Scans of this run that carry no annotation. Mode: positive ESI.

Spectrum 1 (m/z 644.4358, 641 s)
125.024(75) | 161.060(26) | 201.055(44) | 203.071(50) | 219.065(57) | 221.081(57) | 247.060(100) | 265.071(42) | 275.055(33) | 275.128(54) | 293.066(57) | 303.123(89) | 305.138(25) | 321.133(55) | 349.128(35) | 377.196(70) | 423.201(45) | 479.265(44)

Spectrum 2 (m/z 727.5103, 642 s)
256.133(34) | 284.128(100) | 286.144(56) | 302.139(67) | 312.123(32) | 314.139(21) | 330.134(90) | 332.149(21) | 348.144(50) | 358.129(25) | 358.200(24) | 376.139(69) | 386.196(39) | 394.150(66) | 404.207(36) | 450.212(41) | 460.269(21) | 506.276(31)

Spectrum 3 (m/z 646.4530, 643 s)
161.060(29) | 175.075(34) | 203.070(78) | 205.086(9) | 221.081(38) | 231.065(13) | 249.076(26) | 249.148(24) | 277.143(100) | 295.081(11) | 305.138(52) | 313.092(9) | 323.149(16) | 351.217(28) | 369.154(9) | 379.211(78) | 425.289(21) | 453.284(15)

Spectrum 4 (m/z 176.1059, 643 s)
82.053(7) | 93.045(4) | 94.053(13) | 95.061(4) | 108.069(4) | 134.071(44) | 135.079(100) | 153.090(4) | 176.106(43)

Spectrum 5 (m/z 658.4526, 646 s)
187.075(50) | 215.070(100) | 219.065(43) | 233.081(62) | 235.096(25) | 243.065(37) | 261.076(54) | 263.091(42) | 275.128(28) | 279.086(34) | 289.143(99) | 307.081(54) | 317.138(96) | 325.092(27) | 335.149(32) | 363.216(39) | 381.154(31) | 391.211(88)

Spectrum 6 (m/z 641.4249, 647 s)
187.075(57) | 191.070(24) | 215.070(100) | 219.065(22) | 233.081(48) | 243.065(32) | 261.076(44) | 261.148(25) | 263.091(26) | 275.128(20) | 279.086(20) | 289.143(95) | 307.081(29) | 317.138(79) | 325.092(21) | 335.149(23) | 363.216(39) | 391.211(59)

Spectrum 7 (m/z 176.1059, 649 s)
82.053(8) | 93.045(4) | 94.053(13) | 95.061(4) | 108.069(5) | 134.071(44) | 135.079(100) | 153.090(4) | 176.106(44)

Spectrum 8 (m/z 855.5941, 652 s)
310.144(40) | 328.154(20) | 338.138(59) | 340.154(14) | 356.149(56) | 374.160(20) | 384.144(71) | 402.155(100) | 412.212(13) | 420.165(22) | 430.150(22) | 440.206(16) | 448.160(53) | 458.217(40) | 504.223(39) | 514.280(34) | 588.352(13) | 634.357(13)

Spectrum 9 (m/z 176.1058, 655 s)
82.053(8) | 93.045(4) | 94.053(14) | 95.061(4) | 108.069(5) | 134.071(45) | 135.079(100) | 153.090(4) | 176.106(43)

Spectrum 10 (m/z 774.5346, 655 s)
215.070(13) | 229.086(58) | 257.081(100) | 275.091(35) | 303.086(52) | 303.159(20) | 321.097(60) | 331.154(41) | 339.107(20) | 349.092(15) | 359.149(37) | 367.103(28) | 377.160(42) | 405.227(32) | 423.165(22) | 433.222(64) | 479.300(15) | 507.295(34)

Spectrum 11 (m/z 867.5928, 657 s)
294.149(19) | 322.144(53) | 340.154(20) | 350.139(73) | 352.154(20) | 368.149(56) | 386.160(20) | 396.144(65) | 414.155(100) | 424.212(24) | 432.166(24) | 452.207(24) | 460.160(53) | 470.218(44) | 498.285(17) | 516.223(40) | 526.280(43) | 600.353(21)

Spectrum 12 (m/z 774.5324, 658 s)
201.091(18) | 215.070(13) | 229.086(67) | 257.081(100) | 275.092(29) | 303.087(25) | 303.159(20) | 321.098(22) | 331.154(46) | 349.167(12) | 359.150(27) | 367.102(12) | 377.159(19) | 405.227(40) | 423.166(11) | 433.222(43) | 479.300(20) | 507.295(33)

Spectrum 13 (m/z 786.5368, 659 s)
241.086(24) | 259.096(16) | 269.081(44) | 287.091(42) | 289.107(21) | 305.102(16) | 315.086(76) | 333.097(100) | 343.154(19) | 351.107(37) | 361.092(27) | 371.149(27) | 379.102(57) | 389.159(62) | 435.165(41) | 445.222(56) | 463.232(17) | 519.295(18)

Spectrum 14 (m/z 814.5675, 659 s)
241.086(18) | 269.081(40) | 287.091(39) | 289.107(22) | 315.086(71) | 333.097(100) | 343.154(22) | 351.107(39) | 361.092(25) | 371.149(26) | 379.102(63) | 389.160(67) | 435.165(57) | 445.222(65) | 463.232(25) | 509.239(22) | 519.295(26) | 565.301(27)

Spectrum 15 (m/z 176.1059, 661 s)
82.053(7) | 93.045(4) | 94.053(14) | 95.061(4) | 108.069(5) | 134.071(46) | 135.079(100) | 153.090(4) | 176.106(42)

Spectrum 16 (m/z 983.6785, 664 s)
336.160(14) | 364.154(27) | 382.165(24) | 392.149(26) | 410.160(43) | 428.170(37) | 438.155(28) | 456.165(100) | 474.176(22) | 502.171(37) | 512.228(32) | 520.181(35) | 530.239(18) | 568.290(12) | 576.244(25) | 586.301(19) | 632.306(21) | 642.364(14)

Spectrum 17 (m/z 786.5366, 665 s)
213.091(21) | 227.071(13) | 241.086(68) | 259.096(16) | 269.081(100) | 287.092(37) | 315.086(36) | 315.159(23) | 333.097(29) | 343.154(45) | 371.149(25) | 379.103(24) | 389.159(26) | 417.227(43) | 435.166(13) | 445.222(46) | 491.300(19) | 519.296(36)

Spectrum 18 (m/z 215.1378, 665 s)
115.013(1) | 133.023(7) | 133.064(2) | 147.039(29) | 147.067(1) | 149.018(2) | 173.082(3) | 174.077(2) | 174.090(9) | 188.093(1) | 188.106(1) | 192.002(2) | 192.019(16) | 199.106(11) | 215.138(100)

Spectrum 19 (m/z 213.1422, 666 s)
88.076(1) | 113.017(2) | 129.048(16) | 131.027(5) | 145.043(27) | 147.022(2) | 179.100(5) | 190.004(4) | 195.131(16) | 197.111(7) | 213.142(100)

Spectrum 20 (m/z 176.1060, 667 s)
82.053(7) | 93.045(4) | 94.053(12) | 95.061(3) | 108.069(4) | 134.071(40) | 135.079(100) | 153.090(4) | 176.106(46)

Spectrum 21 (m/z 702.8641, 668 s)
90.977(40) | 158.964(58) | 226.952(100) | 294.939(7) | 362.927(18) | 430.914(5)

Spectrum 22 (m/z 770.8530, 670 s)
90.977(39) | 158.964(50) | 226.952(100) | 294.940(5) | 362.926(22) | 430.913(10)

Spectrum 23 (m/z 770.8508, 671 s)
90.977(40) | 158.964(52) | 226.952(100) | 294.939(7) | 362.926(22) | 430.914(10)

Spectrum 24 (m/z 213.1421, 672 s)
88.076(1) | 113.017(1) | 129.048(17) | 131.027(5) | 145.043(29) | 147.022(2) | 172.074(1) | 179.100(6) | 190.004(7) | 195.095(1) | 195.131(18) | 197.111(8) | 213.142(100)

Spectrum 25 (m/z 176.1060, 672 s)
82.053(5) | 93.045(4) | 94.053(13) | 95.061(4) | 108.069(4) | 134.071(43) | 135.079(100) | 153.090(4) | 176.106(43)

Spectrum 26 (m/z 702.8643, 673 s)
90.977(37) | 158.964(49) | 226.952(100) | 294.939(5) | 362.926(17) | 430.914(5)

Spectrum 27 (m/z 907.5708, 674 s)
90.977(9) | 158.965(12) | 214.986(5) | 226.951(20) | 227.956(6) | 229.003(6) | 320.039(3) | 362.926(5) | 363.931(3) | 394.221(3) | 433.300(3) | 601.488(7) | 652.413(3) | 721.374(3) | 777.449(3) | 851.514(4) | 853.524(3) | 907.575(100)

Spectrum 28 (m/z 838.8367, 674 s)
90.977(29) | 158.964(51) | 226.952(100) | 294.939(6) | 362.927(22) | 430.914(21)

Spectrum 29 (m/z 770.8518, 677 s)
90.977(33) | 158.964(49) | 226.952(100) | 294.939(7) | 362.927(20) | 430.914(10)

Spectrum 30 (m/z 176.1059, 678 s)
82.053(5) | 93.045(4) | 94.053(15) | 95.061(3) | 108.069(4) | 134.071(46) | 135.079(100) | 153.090(4) | 176.106(41)

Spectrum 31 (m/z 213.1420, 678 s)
113.017(1) | 127.953(1) | 129.048(17) | 131.027(4) | 145.043(29) | 147.022(2) | 179.100(5) | 190.003(7) | 195.131(18) | 197.111(10) | 213.142(100)

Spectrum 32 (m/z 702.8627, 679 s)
90.977(41) | 158.964(53) | 226.952(100) | 294.939(6) | 362.926(19) | 430.914(5)

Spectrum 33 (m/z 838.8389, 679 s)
90.977(29) | 158.964(47) | 226.952(100) | 294.939(5) | 362.927(26) | 430.914(15)

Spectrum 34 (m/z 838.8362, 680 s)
90.977(30) | 158.964(45) | 226.952(100) | 294.940(6) | 362.926(25) | 430.915(17)

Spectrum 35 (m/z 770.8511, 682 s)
90.977(38) | 158.964(54) | 226.952(100) | 294.938(7) | 362.926(22) | 430.914(12)

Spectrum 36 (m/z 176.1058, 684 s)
82.053(5) | 93.045(4) | 94.053(12) | 108.069(4) | 134.071(42) | 135.079(100) | 153.090(4) | 176.106(44)

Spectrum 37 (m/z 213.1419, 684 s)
88.077(1) | 113.017(2) | 129.048(19) | 131.027(5) | 145.043(28) | 147.022(2) | 179.100(6) | 190.003(7) | 195.131(17) | 197.111(9) | 213.142(100)

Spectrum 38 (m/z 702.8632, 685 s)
90.977(36) | 158.964(49) | 226.952(100) | 294.939(7) | 362.927(19) | 430.914(5)

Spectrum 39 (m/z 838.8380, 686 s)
90.977(26) | 158.964(43) | 226.952(100) | 294.939(6) | 362.926(24) | 430.914(19)

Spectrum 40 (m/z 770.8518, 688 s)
90.977(35) | 158.964(48) | 226.951(100) | 294.938(6) | 362.926(22) | 430.914(9)

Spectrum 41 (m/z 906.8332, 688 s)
90.977(27) | 158.964(44) | 226.952(100) | 294.940(5) | 362.926(27) | 430.914(21) | 498.898(4)

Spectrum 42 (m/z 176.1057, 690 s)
82.053(6) | 93.045(4) | 94.053(13) | 95.061(3) | 108.069(4) | 134.071(43) | 135.079(100) | 153.090(4) | 176.106(43)

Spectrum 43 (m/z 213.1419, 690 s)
88.076(1) | 113.017(2) | 129.048(16) | 131.027(5) | 145.043(26) | 147.022(2) | 171.943(1) | 179.100(6) | 190.004(9) | 195.131(18) | 197.111(8) | 213.142(100)

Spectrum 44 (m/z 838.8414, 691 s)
90.977(27) | 158.964(45) | 226.952(100) | 294.939(5) | 362.926(25) | 430.914(20)

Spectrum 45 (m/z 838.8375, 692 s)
90.977(28) | 158.964(47) | 226.952(100) | 294.940(6) | 362.927(24) | 430.913(18)

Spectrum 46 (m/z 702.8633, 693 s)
90.977(39) | 158.964(54) | 226.952(100) | 294.938(6) | 362.927(18) | 430.913(5)

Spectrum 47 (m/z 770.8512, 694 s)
90.977(32) | 158.964(50) | 226.952(100) | 294.939(6) | 362.927(21) | 430.915(10)

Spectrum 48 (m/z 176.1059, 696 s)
82.053(6) | 93.045(4) | 94.053(14) | 95.061(3) | 108.069(5) | 134.071(45) | 135.079(100) | 153.090(3) | 176.106(41)

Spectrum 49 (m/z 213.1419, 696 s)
88.076(1) | 113.017(1) | 127.953(1) | 129.048(17) | 131.027(5) | 145.043(27) | 147.022(2) | 179.100(6) | 190.004(6) | 195.095(1) | 195.131(18) | 197.111(9) | 213.142(100)

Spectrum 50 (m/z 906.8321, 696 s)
90.977(27) | 158.964(46) | 226.952(100) | 294.938(6) | 362.926(25) | 430.914(22) | 498.901(3)

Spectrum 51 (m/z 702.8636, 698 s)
90.977(36) | 158.964(50) | 226.952(100) | 294.939(7) | 362.926(20) | 430.914(5)

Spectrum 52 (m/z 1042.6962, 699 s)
90.977(26) | 158.964(38) | 226.952(100) | 349.107(30) | 362.927(22) | 367.118(32) | 377.103(20) | 395.112(58) | 413.123(48) | 423.107(20) | 441.118(64) | 459.129(83) | 487.122(21) | 497.181(36) | 505.134(69) | 515.192(45) | 561.197(35) | 571.255(34)

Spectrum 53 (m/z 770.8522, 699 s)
90.977(38) | 158.964(53) | 226.952(100) | 294.938(6) | 362.926(26) | 430.914(10)

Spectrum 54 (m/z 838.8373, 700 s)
90.977(28) | 158.964(44) | 226.952(100) | 294.939(6) | 362.927(25) | 430.915(18)

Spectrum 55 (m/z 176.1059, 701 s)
82.053(6) | 93.045(4) | 94.053(13) | 95.061(3) | 108.069(4) | 134.071(42) | 135.079(100) | 153.090(4) | 176.106(44)

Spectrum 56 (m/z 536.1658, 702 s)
91.058(8) | 149.045(15) | 167.056(26) | 223.064(4) | 225.043(4) | 239.095(7) | 281.051(12) | 283.030(6) | 299.062(100) | 344.977(14) | 359.029(9) | 415.037(13) | 503.108(4)

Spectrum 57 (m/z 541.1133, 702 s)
90.977(5) | 132.988(4) | 158.965(4) | 200.952(100) | 300.063(3) | 301.059(7) | 302.059(6) | 336.926(15)

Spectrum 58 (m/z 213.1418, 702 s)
88.076(1) | 113.017(2) | 127.953(1) | 129.048(18) | 131.027(5) | 145.043(28) | 147.022(2) | 171.943(1) | 179.100(6) | 190.004(4) | 195.131(18) | 197.111(8) | 213.142(100)

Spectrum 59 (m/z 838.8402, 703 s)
90.977(27) | 158.964(42) | 226.952(100) | 294.939(6) | 362.927(24) | 430.914(16)

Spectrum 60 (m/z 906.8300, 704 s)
90.977(29) | 158.964(47) | 226.952(100) | 294.939(7) | 362.927(24) | 430.913(20) | 498.904(4)

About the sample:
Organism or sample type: Mus musculus
Acquired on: Q Exactive
Preparation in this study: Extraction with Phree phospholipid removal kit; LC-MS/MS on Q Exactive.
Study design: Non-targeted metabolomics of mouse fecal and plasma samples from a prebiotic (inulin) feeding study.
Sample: treatment: inulin prebiotic; extract: Phree phospholipid removal kit; material: plasma
Data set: Plasma and Fecal Samples
MassIVE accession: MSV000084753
